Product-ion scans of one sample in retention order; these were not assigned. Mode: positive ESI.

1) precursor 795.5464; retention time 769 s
- dominant, >50%: 226.9535	508.5435
- major, 20-50%: 156.0934	252.9887	287.1080	417.3112	443.3568	459.3352	509.5456	509.5568	553.4545	613.5802	793.5058	795.5413
- minor, 5-20%: 122.0951	177.1073	188.9918	192.1046	193.0934	359.2230	359.2569	363.2327	377.2989	377.9023	391.0812	401.2581	419.2650	498.8987	505.9861	511.3638	523.6108	594.9548	634.8925	661.3202	699.6274	715.6431

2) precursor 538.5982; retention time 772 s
- dominant, >50%: 536.6118
- major, 20-50%: 91.8724	158.9626	161.0585	226.9513	237.1077	254.2831	255.2831	256.2631	257.0734	277.1697	282.3155	284.2943	285.2973	293.1257	295.1434	349.2110	429.3717	492.5504	520.5739	535.3103	535.5594
- minor, 5-20%: 147.0407	159.0065	179.0704	195.0985	207.1297	209.0735	249.1543	258.2683	281.1569	318.7883	453.3030	494.5509	495.2702	497.2811

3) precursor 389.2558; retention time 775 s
- dominant, >50%: 389.2513
- minor, 5-20%: 122.0956	125.1093	133.0591	143.0072	168.1109	181.0900	188.9925	192.0722	203.1109	206.9955	233.1286	243.1376	249.1233	263.1180	271.1331	275.1329	278.1420	279.2052	285.1698	289.1462	299.0786	303.1297	317.1705	319.1408	330.1679	331.1197	331.1901	333.2018	334.2126	365.0457	372.3279	373.1858	373.2391	387.1822	387.2300

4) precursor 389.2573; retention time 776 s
- dominant, >50%: 389.2521
- minor, 5-20%: 109.1009	113.0633	123.0499	141.1593	149.0230	150.0248	161.0894	184.9758	188.9764	193.0778	196.9998	203.0988	221.1288	233.0834	233.1138	238.8433	246.1140	253.1293	259.1304	260.1920	261.1560	277.1774	287.1432	299.1479	325.1319	330.9537	331.1782	331.2144	332.1496	341.1965	345.1552	372.1805	375.1044	386.3939	387.2439

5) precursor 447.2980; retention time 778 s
- dominant, >50%: 447.2953
- major, 20-50%: 445.2728	445.3293
- minor, 5-20%: 104.9948	105.0702	119.0903	123.1005	137.1024	158.9655	165.0867	166.0938	174.9426	175.0348	179.1027	193.0866	195.0989	213.1165	233.1833	235.1233	257.1409	277.1835	284.9916	299.8363	315.1851	347.1781	347.2878	359.3035	363.1999	385.3493	387.2842	391.2282	399.2315	408.0377	437.2151	444.2892	445.3658

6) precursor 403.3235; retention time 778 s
- dominant, >50%: 317.2415	401.2606	401.3022
- major, 20-50%: 135.0046	175.0348	175.1112	179.1347	180.1137	193.0830	194.7904	198.9991	206.1259	207.1301	239.0613	251.1253	260.1722	260.9819	263.0891	269.0788	273.1688	278.1519	291.2326	293.1761	301.1405	305.1360	313.1953	318.1637	333.2708	341.2205	341.2499	343.1866	347.2538	355.2105	385.1891	387.2191	401.2286

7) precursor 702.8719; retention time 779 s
- dominant, >50%: 226.9514
- major, 20-50%: 294.9390	362.9240	699.9825
- minor, 5-20%: 62.0789	145.1091	158.9646	193.0910	222.1147	228.9593	263.1873	278.3373	280.1100	307.1831	317.2160	332.1884	335.2498	335.3154	353.1946	371.1968	381.7314	382.1787	385.1142	401.3425	429.2645	430.9060	505.3336	661.4493	670.9685	673.3318	699.4742	699.6166	699.6512	699.7339	700.5366	700.6365

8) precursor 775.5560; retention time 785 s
- dominant, >50%: 775.5480
- major, 20-50%: 226.9502	267.1167	296.9926	352.9015	362.9217	522.5985	772.4759	772.6982	773.5889
- minor, 5-20%: 106.9534	158.9658	205.1638	209.1168	265.0959	265.1718	270.3206	283.2636	303.1207	311.1554	337.1952	367.3457	376.9791	430.9089	436.8651	437.8683	439.1519	477.3182	488.8712	498.8835	507.3404	516.8799	526.9513	531.2639	630.3787	713.9794

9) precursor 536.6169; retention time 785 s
- dominant, >50%: 158.9640	254.2869	256.2658	282.3159	284.2978	307.1485	534.3477
- major, 20-50%: 162.9612	183.0583	193.0939	207.1070	226.9586	227.9607	245.1183	251.0840	251.1692	252.1701	257.2734	283.3105	285.2939	298.9200	307.7418	329.2568	347.2614	367.2098	401.2599	409.1960	431.3085	447.1924	451.2167	471.7944	492.5483	503.3316	520.5244	533.4768	533.5065

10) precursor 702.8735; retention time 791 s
- dominant, >50%: 226.9523
- major, 20-50%: 362.9258	430.9159
- minor, 5-20%: 158.9651	294.9380

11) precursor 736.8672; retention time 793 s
- dominant, >50%: 174.9371	226.9472	253.0736	294.9380	362.9300	522.5852
- major, 20-50%: 99.0823	116.0838	158.9609	209.0822	227.0930	242.9200	244.9218	262.1080	271.0834	309.3568	362.7328	382.2099	384.2086	424.9046	446.8849	480.3709	495.3214	519.2397	524.5687	530.8378	530.9700	537.0734	571.0013	588.7678	597.1620	598.3055	603.3598	635.8750	675.4149	728.4155

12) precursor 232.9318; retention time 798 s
- dominant, >50%: 140.9164	158.9284
- major, 20-50%: 101.9455	104.0178	116.9343	122.9742	123.9273	124.9664	134.9643	136.9273	143.0401	143.0805	146.9382	148.9752	149.0943	152.9503	153.9030	159.9237	160.9573	171.0234	176.9379	183.0929	186.9344	188.0081	191.9392	194.9482	208.8689	214.9327	216.9244	217.9810
- minor, 5-20%: 136.0785	162.9558	173.0257	173.0990	214.9532

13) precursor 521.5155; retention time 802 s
- dominant, >50%: 128.8973	136.0670	155.0063	197.0549	235.1350	279.1247	324.1695	329.6574	333.2010	382.8013	395.4810	401.4261	411.9822	413.2598	423.8055	424.4778	431.4857	451.4867	452.8325	480.4814	489.4761	497.2454	498.4977	498.9867	499.2757	507.5011	519.2904
- major, 20-50%: 177.0890	293.2483	335.1986	367.7955	381.2181	425.7787	430.7914	512.3506	519.7838

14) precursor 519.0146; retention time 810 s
- dominant, >50%: 442.4945	451.4855	507.5050
- major, 20-50%: 197.0410	318.8486	321.1522	347.6506	347.8102	353.0935	361.1726	395.4743	402.8231	420.2607	422.3646	425.7582	437.7845	437.8178	441.7705	442.9845	443.2233	448.8138	460.4884	461.1762	468.2772	471.5432	476.8916	480.4579	481.1693	489.9734	490.4695	498.4979	498.5912	499.0103	507.9946	517.1101	517.2821

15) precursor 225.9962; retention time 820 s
- dominant, >50%: 100.9353	138.9646	184.9681
- major, 20-50%: 113.9599	116.9517	116.9723	117.9612	120.9566	127.0421	134.9527	143.8340	143.9964	145.9206	148.9438	152.9516	156.9741	161.0585	170.9274	174.9835	175.0292	176.9858	186.9292	205.0525
- minor, 5-20%: 118.0520	150.9618	162.9052	187.1824

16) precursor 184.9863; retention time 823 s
- dominant, >50%: 116.9558	116.9718	126.9685	128.9627	138.9774
- major, 20-50%: 97.9668	98.9623	99.9677	100.9342	100.9603	101.9495	113.0225	114.9573	115.9742	117.9588	117.9805	118.9673	120.9673	123.9428	133.9785	138.9610	142.9615	146.8981	156.9724	158.9586	163.9634	166.9588	169.9527
- minor, 5-20%: 129.9682

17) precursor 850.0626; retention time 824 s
- dominant, >50%: 808.0021
- major, 20-50%: 413.2594	523.7431	628.4898	645.6803	676.6506	717.5933	723.3951	725.7417	738.6996	738.9592	743.6033	746.3683	754.6288	808.9946	822.7319
- minor, 5-20%: 135.0542	559.9257	638.7149	811.0477	812.9703	814.4465

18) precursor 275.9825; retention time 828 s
- dominant, >50%: 165.9011	168.9244	183.9097	216.9390
- major, 20-50%: 113.9641	131.0962	131.9499	133.9372	152.0029	155.0856	156.9801	167.9248	179.1103	182.9316	183.9397	190.9507	191.9366	193.0854	193.9104	198.9336	200.9407	204.9413	210.9453	212.9209	234.9550	235.9506	252.9607
- minor, 5-20%: 134.9411	161.0534	164.9182

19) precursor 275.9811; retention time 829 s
- dominant, >50%: 167.9202	198.9299
- major, 20-50%: 116.9296	132.0048	163.9076	173.9644	182.9021	182.9344	184.1018	199.9303	200.9237	204.9756	205.9084	213.9218	216.9388	217.8834	218.9286	234.9494	254.9084
- minor, 5-20%: 109.0673	152.9467	165.9012	168.9271	180.9477	183.0663	187.0953	193.9050	208.9268	229.9452	235.0436	236.9484	258.9437

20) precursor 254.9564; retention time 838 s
- dominant, >50%: 234.9510
- major, 20-50%: 105.0679	110.0714	117.9611	127.9725	130.9344	131.0164	159.1169	165.9003	166.9564	167.0798	180.9101	180.9289	183.8615	184.1098	184.9155	186.9346	187.9210	196.9096	198.9261	200.9209	200.9717	201.9303	207.9009	208.9238	216.9395	223.0796	234.9275	235.9536	243.9353
- minor, 5-20%: 140.9129	187.0135	252.9605

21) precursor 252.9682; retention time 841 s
- dominant, >50%: 234.9496
- major, 20-50%: 99.9180	119.0835	136.9203	156.9725	167.9225	173.9301	180.9448	182.9368	183.9207	185.1238	195.0622	198.9319	201.0111	201.0957	206.8889	208.9294	212.9270	216.9260	216.9463	217.9370	218.8988
- minor, 5-20%: 96.9247	109.9815	134.9410	139.0385	147.9155	165.8958	172.9314	180.9180	182.9180	194.9038	199.9317	201.7906	223.1687	224.9085

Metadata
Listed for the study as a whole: Acropora, Porites
Acquired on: maXis
Study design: Coral holobionts on remote reef islands were sampled along transects across the interface with competing algae or other corals. Samples A to E run from coral, through the interaction zone, into the competitor. The study tests how self versus non-self interactions change the coral metabolome.
Extract: 70% methanol
Method: maXis qTOF positive mode
Material: coral or algae tissue disc
Setting: Starbuck island
Transect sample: A
Title: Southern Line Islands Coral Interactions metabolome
